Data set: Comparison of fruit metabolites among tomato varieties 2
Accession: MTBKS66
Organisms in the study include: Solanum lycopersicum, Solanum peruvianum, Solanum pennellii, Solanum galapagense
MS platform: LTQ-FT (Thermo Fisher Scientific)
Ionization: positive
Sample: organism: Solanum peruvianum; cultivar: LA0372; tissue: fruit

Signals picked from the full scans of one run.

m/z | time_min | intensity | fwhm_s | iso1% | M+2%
540.947 | 18.90 | 3.0e4 | 37 | - | -
469.302 | 18.90 | 1.3e4 | 16 | - | -
355.197 | 18.90 | 1.3e4 | 11 | - | -
723.824 | 18.93 | 4.4e4 | 13 | 53 | -
378.040 | 18.93 | 2.4e4 | 11 | - | -
810.899 | 18.93 | 1.8e4 | 35 | 55 | -
348.687 | 18.96 | 3.2e4 | 7 | - | -
469.355 | 18.96 | 2.1e4 | 63 | - | -
473.166 | 18.99 | 5.1e4 | 10 | - | -
415.124 | 19.01 | 3.5e4 | 14 | - | -
492.180 | 19.01 | 2.9e4 | 6 | - | -
207.159 | 19.01 | 9.7e3 | 18 | - | -
610.397 | 19.04 | 3.4e4 | 10 | - | -
478.172 | 19.04 | 1.4e4 | 16 | - | -
810.884 | 19.07 | 1.1e4 | 32 | - | -
417.171 | 19.09 | 3.0e4 | 6 | - | -
558.284 | 19.09 | 2.6e4 | 6 | - | -
1098.538 | 19.12 | 3.5e4 | 6 | - | -
549.762 | 19.12 | 2.0e4 | 11 | - | -
387.199 | 19.12 | 1.7e4 | 8 | - | -
968.310 | 19.15 | 3.9e4 | 12 | 43 | -
1016.410 | 19.15 | 3.3e4 | 6 | - | -
266.233 | 19.15 | 2.7e4 | 6 | - | -
377.042 | 19.17 | 5.3e4 | 39 | 17 | -
667.191 | 19.17 | 4.6e4 | 6 | - | -
933.311 | 19.17 | 3.7e4 | 10 | 60 | -
933.174 | 19.17 | 1.8e4 | 8 | - | -
539.623 | 19.17 | 1.6e4 | 16 | - | -
550.774 | 19.17 | 1.1e4 | 10 | - | -
236.184 | 19.20 | 5.0e4 | 64 | - | -
846.451 | 19.23 | 2.6e4 | 7 | - | -
723.825 | 19.26 | 6.4e4 | 9 | 72 | -
990.494 | 19.26 | 6.4e4 | 9 | 39 | -
533.776 | 19.26 | 6.0e4 | 7 | - | -
1066.548 | 19.26 | 5.1e4 | 7 | - | -
610.397 | 19.26 | 4.6e4 | 7 | - | -
651.804 | 19.26 | 3.0e4 | 9 | 52 | -
412.125 | 19.26 | 2.2e4 | 9 | - | -
1190.464 | 19.26 | 1.9e4 | 7 | - | -
377.037 | 19.26 | 9.8e3 | 15 | - | -
266.233 | 19.28 | 3.1e4 | 93 | - | -
198.185 | 19.31 | 1.5e4 | 48 | - | -
609.296 | 19.31 | 1.4e4 | 51 | - | -
1118.731 | 19.31 | 1.2e4 | 14 | - | -
143.118 | 19.31 | 1.1e4 | 17 | - | -
382.030 | 19.31 | 9.9e3 | 15 | - | -
238.071 | 19.34 | 6.2e4 | 9 | - | -
624.376 | 19.34 | 5.3e4 | 9 | - | -
541.267 | 19.34 | 3.1e4 | 7 | - | -
378.040 | 19.34 | 2.3e4 | 17 | - | -
541.282 | 19.34 | 1.5e4 | 25 | - | -
469.302 | 19.37 | 1.6e4 | 13 | - | -
325.186 | 19.40 | 6.1e4 | 10 | - | -
308.001 | 19.40 | 1.4e4 | 33 | - | -
651.815 | 19.44 | 4.3e4 | 25 | - | -
380.028 | 19.44 | 1.8e4 | 60 | - | -
533.251 | 19.47 | 6.3e4 | 8 | - | -
441.515 | 19.47 | 1.3e4 | 8 | - | -
828.474 | 19.47 | 1.3e4 | 21 | - | -
445.129 | 19.50 | 4.9e4 | 10 | - | -
462.162 | 19.50 | 2.3e4 | 15 | - | -
309.998 | 19.50 | 1.2e4 | 15 | - | -
826.425 | 19.53 | 3.4e4 | 26 | 40 | -
641.791 | 19.53 | 3.2e4 | 13 | - | -
381.036 | 19.53 | 1.4e4 | 39 | - | -
644.322 | 19.53 | 1.2e4 | 11 | - | -
624.364 | 19.56 | 2.3e4 | 8 | - | -
441.517 | 19.56 | 1.5e4 | 11 | - | -
378.044 | 19.59 | 1.1e4 | 37 | - | -
376.046 | 19.59 | 7.1e3 | 10 | - | -
239.212 | 19.66 | 1.4e4 | 77 | - | -
427.219 | 19.69 | 6.3e4 | 8 | - | -
642.774 | 19.69 | 2.7e4 | 14 | - | -
339.202 | 19.69 | 1.9e4 | 8 | - | -
856.729 | 19.72 | 5.5e4 | 8 | 143 | -
1285.037 | 19.72 | 4.1e4 | 8 | 149 | -
1122.542 | 19.72 | 4.0e4 | 9 | 39 | -
781.367 | 19.75 | 1.8e4 | 8 | - | -
198.186 | 19.75 | 1.5e4 | 27 | - | -
373.115 | 19.78 | 5.7e4 | 8 | - | -
458.159 | 19.78 | 2.7e4 | 29 | - | -
415.125 | 19.82 | 3.9e4 | 8 | - | -
1048.541 | 19.82 | 3.7e4 | 8 | - | -
562.780 | 19.82 | 2.1e4 | 22 | - | -
668.404 | 19.82 | 1.8e4 | 16 | - | -
620.216 | 19.89 | 1.7e4 | 24 | - | -
1080.531 | 19.92 | 5.9e4 | 8 | - | -
540.766 | 19.92 | 4.9e4 | 10 | - | -
1124.557 | 19.95 | 2.1e4 | 20 | - | -
325.114 | 19.95 | 1.7e4 | 27 | - | -
667.190 | 19.99 | 2.7e4 | 8 | - | -
534.268 | 20.02 | 5.8e4 | 19 | - | -
376.047 | 20.02 | 1.2e4 | 18 | - | -
622.361 | 20.05 | 4.9e4 | 7 | - | -
918.513 | 20.14 | 4.3e4 | 9 | - | -
1051.521 | 20.14 | 3.4e4 | 13 | - | -
218.103 | 20.14 | 2.8e4 | 7 | - | -
295.103 | 20.17 | 3.6e4 | 9 | - | -
918.475 | 20.21 | 4.2e4 | 8 | - | -
195.088 | 20.21 | 1.4e4 | 17 | - | -
